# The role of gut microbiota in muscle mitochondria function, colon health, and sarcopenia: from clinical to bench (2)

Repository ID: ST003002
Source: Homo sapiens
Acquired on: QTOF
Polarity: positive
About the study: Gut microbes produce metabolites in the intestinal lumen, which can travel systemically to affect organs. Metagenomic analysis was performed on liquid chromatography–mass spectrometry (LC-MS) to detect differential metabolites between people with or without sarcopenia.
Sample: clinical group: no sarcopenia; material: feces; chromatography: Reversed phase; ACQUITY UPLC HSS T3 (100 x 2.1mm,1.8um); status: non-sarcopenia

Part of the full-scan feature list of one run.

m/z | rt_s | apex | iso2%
565.3 | 312 | 1.1e3 | -
535.3 | 312 | 9.0e2 | -
339.0 | 312 | 3.6e2 | -
708.4 | 312 | 3.4e2 | -
295.2 | 313 | 1.5e3 | -
255.2 | 313 | 6.4e2 | -
237.1 | 313 | 6.0e2 | -
209.2 | 313 | 5.8e2 | -
623.3 | 313 | 4.1e2 | -
433.3 | 313 | 4.0e2 | -
290.2 | 313 | 3.6e2 | -
424.3 | 313 | 8.0e2 | -
403.2 | 313 | 3.6e2 | -
91.1 | 313 | 3.0e2 | -
363.2 | 313 | 2.9e2 | -
307.2 | 314 | 5.3e2 | -
107.1 | 314 | 4.8e2 | -
580.4 | 314 | 3.9e2 | -
538.3 | 314 | 3.3e2 | -
224.1 | 314 | 5.8e2 | -
158.0 | 314 | 3.2e2 | -
186.1 | 314 | 3.1e2 | -
267.2 | 315 | 4.6e2 | -
95.1 | 315 | 3.7e2 | -
220.2 | 315 | 3.2e2 | -
281.2 | 315 | 3.1e2 | -
81.1 | 315 | 4.9e2 | -
740.4 | 315 | 4.5e2 | -
577.3 | 315 | 4.2e2 | -
227.2 | 315 | 3.2e2 | -
325.2 | 316 | 3.7e2 | -
581.4 | 316 | 4.8e2 | -
100.0 | 316 | 3.9e2 | -
124.1 | 317 | 1.1e3 | -
315.2 | 317 | 9.0e2 | -
351.2 | 317 | 7.2e2 | -
138.1 | 317 | 6.1e2 | -
428.3 | 317 | 5.8e2 | -
309.2 | 317 | 5.7e2 | -
445.2 | 317 | 4.8e2 | -
249.1 | 317 | 4.7e2 | -
251.2 | 317 | 4.5e2 | -
347.2 | 317 | 4.1e2 | -
409.2 | 317 | 4.0e2 | -
373.2 | 317 | 3.8e2 | -
547.4 | 317 | 3.7e2 | -
211.2 | 317 | 3.6e2 | -
266.1 | 317 | 9.4e2 | -
449.3 | 318 | 4.1e2 | -
94.0 | 318 | 3.6e2 | -
377.3 | 318 | 6.5e2 | -
397.2 | 318 | 6.3e2 | -
95.1 | 318 | 4.3e2 | -
200.2 | 318 | 4.1e2 | -
130.2 | 318 | 3.8e2 | -
267.2 | 319 | 4.4e2 | -
232.1 | 319 | 8.1e2 | -
254.2 | 319 | 5.8e2 | -
314.3 | 319 | 3.9e2 | -
136.1 | 319 | 3.7e2 | -
187.1 | 319 | 2.6e2 | -
405.2 | 320 | 6.3e2 | -
587.3 | 322 | 4.8e2 | -
488.3 | 322 | 1.4e3 | -
270.2 | 322 | 5.2e2 | -
634.3 | 322 | 4.1e2 | -
609.3 | 322 | 3.6e2 | -
607.3 | 323 | 1.2e3 | -
442.4 | 323 | 3.5e2 | -
416.4 | 323 | 4.2e2 | -
292.2 | 324 | 1.2e3 | -
339.0 | 324 | 2.9e2 | -
337.2 | 325 | 1.2e3 | -
216.2 | 325 | 3.8e2 | -
95.1 | 325 | 3.1e2 | -
195.1 | 325 | 4.7e2 | -
168.1 | 325 | 3.8e2 | -
425.3 | 325 | 3.5e2 | -
359.2 | 325 | 3.0e2 | -
213.1 | 325 | 2.8e2 | -
446.3 | 325 | 2.6e2 | -
573.3 | 326 | 5.8e2 | -
235.1 | 326 | 3.8e2 | -
443.3 | 326 | 3.6e2 | -
261.1 | 326 | 2.8e2 | -
315.2 | 327 | 6.1e2 | -
412.3 | 327 | 4.6e2 | -
279.2 | 327 | 2.8e2 | -
130.2 | 327 | 3.5e2 | -
267.2 | 328 | 5.5e2 | -
124.1 | 328 | 5.0e2 | -
565.4 | 328 | 3.5e2 | -
360.2 | 328 | 3.4e2 | -
601.3 | 328 | 6.0e2 | -
367.2 | 328 | 4.0e2 | -
186.1 | 328 | 2.6e2 | -
563.4 | 329 | 3.2e2 | -
237.1 | 329 | 6.8e2 | -
334.3 | 329 | 4.9e2 | -
94.0 | 330 | 4.1e2 | -
430.3 | 331 | 1.5e3 | -
826.6 | 331 | 1.3e3 | -
337.2 | 331 | 9.9e2 | -
444.4 | 331 | 8.0e2 | -
359.2 | 331 | 4.1e2 | -
240.1 | 332 | 1.1e3 | -
419.2 | 332 | 8.2e2 | -
411.2 | 332 | 4.6e2 | -
365.2 | 332 | 1.6e3 | -
395.3 | 332 | 8.9e2 | -
581.4 | 333 | 1.7e3 | -
341.1 | 333 | 8.4e2 | -
360.2 | 333 | 3.8e2 | -
396.3 | 333 | 9.8e2 | -
227.1 | 333 | 5.2e2 | -
239.2 | 333 | 3.2e2 | -
534.4 | 334 | 1.2e3 | -
563.4 | 334 | 3.9e2 | -
393.2 | 334 | 2.6e2 | -
379.3 | 334 | 1.1e3 | -
315.3 | 334 | 4.1e2 | -
347.2 | 334 | 3.9e2 | -
325.2 | 334 | 3.4e2 | -
225.2 | 334 | 3.1e2 | -
107.1 | 335 | 3.1e2 | -
577.3 | 335 | 2.5e2 | -
335.2 | 335 | 2.5e2 | -
229.1 | 335 | 1.4e3 | -
81.1 | 335 | 5.7e2 | -
147.1 | 335 | 5.5e2 | -
193.1 | 335 | 5.5e2 | -
432.3 | 335 | 5.0e2 | -
267.2 | 335 | 4.2e2 | -
241.1 | 335 | 3.4e2 | -
415.3 | 335 | 3.2e2 | -
165.1 | 336 | 4.8e2 | -
300.2 | 336 | 3.2e2 | -
283.2 | 337 | 3.5e2 | -
295.2 | 337 | 3.3e2 | -
264.2 | 337 | 9.1e2 | -
305.2 | 337 | 5.3e2 | -
323.2 | 337 | 5.0e2 | -
500.2 | 337 | 4.2e2 | -
547.4 | 337 | 2.7e2 | -
187.1 | 337 | 2.6e2 | -
265.2 | 338 | 6.6e2 | -
227.2 | 338 | 4.2e2 | -
130.0 | 338 | 7.5e2 | -
311.1 | 339 | 5.9e2 | -
159.0 | 339 | 4.8e2 | -
909.7 | 341 | 5.7e2 | -
486.4 | 344 | 5.8e2 | -
94.0 | 344 | 3.3e2 | -
158.0 | 344 | 3.3e2 | -
704.5 | 345 | 7.0e2 | -
130.2 | 345 | 2.6e2 | -
552.4 | 346 | 4.1e2 | -
361.3 | 347 | 7.2e2 | -
551.4 | 347 | 9.6e2 | -
266.2 | 348 | 1.6e3 | -
244.2 | 348 | 1.1e3 | -
426.3 | 348 | 1.0e3 | -
596.4 | 348 | 5.1e2 | -
835.7 | 349 | 8.6e2 | -
429.3 | 350 | 6.5e2 | -
488.3 | 351 | 5.4e2 | -
275.2 | 351 | 1.7e3 | -
595.3 | 351 | 1.4e3 | -
300.2 | 351 | 2.7e2 | -
296.3 | 352 | 4.6e2 | -
249.1 | 352 | 4.6e2 | -
279.2 | 352 | 4.2e2 | -
95.1 | 353 | 2.8e2 | -
339.0 | 355 | 3.9e2 | -
100.0 | 355 | 3.1e2 | -
545.3 | 356 | 3.4e2 | -
611.3 | 357 | 4.2e2 | -
305.2 | 357 | 5.7e2 | -
325.2 | 357 | 3.7e2 | -
283.2 | 357 | 3.5e2 | -
213.1 | 357 | 3.4e2 | -
239.2 | 357 | 2.9e2 | -
414.3 | 358 | 8.1e2 | -
609.4 | 358 | 5.2e2 | -
159.0 | 358 | 4.5e2 | -
547.4 | 358 | 4.4e2 | -
504.3 | 358 | 4.1e2 | -
187.1 | 358 | 2.9e2 | -
265.2 | 359 | 8.2e2 | -
209.2 | 359 | 3.9e2 | -
89.1 | 359 | 2.9e2 | -
367.2 | 359 | 2.6e2 | -
267.2 | 359 | 3.3e2 | -
300.2 | 360 | 3.5e2 | -
318.2 | 360 | 4.1e2 | -
108.0 | 360 | 2.6e2 | -
349.2 | 361 | 4.3e2 | -
130.2 | 361 | 3.5e2 | -
361.2 | 361 | 1.4e3 | -
214.2 | 362 | 3.6e2 | -
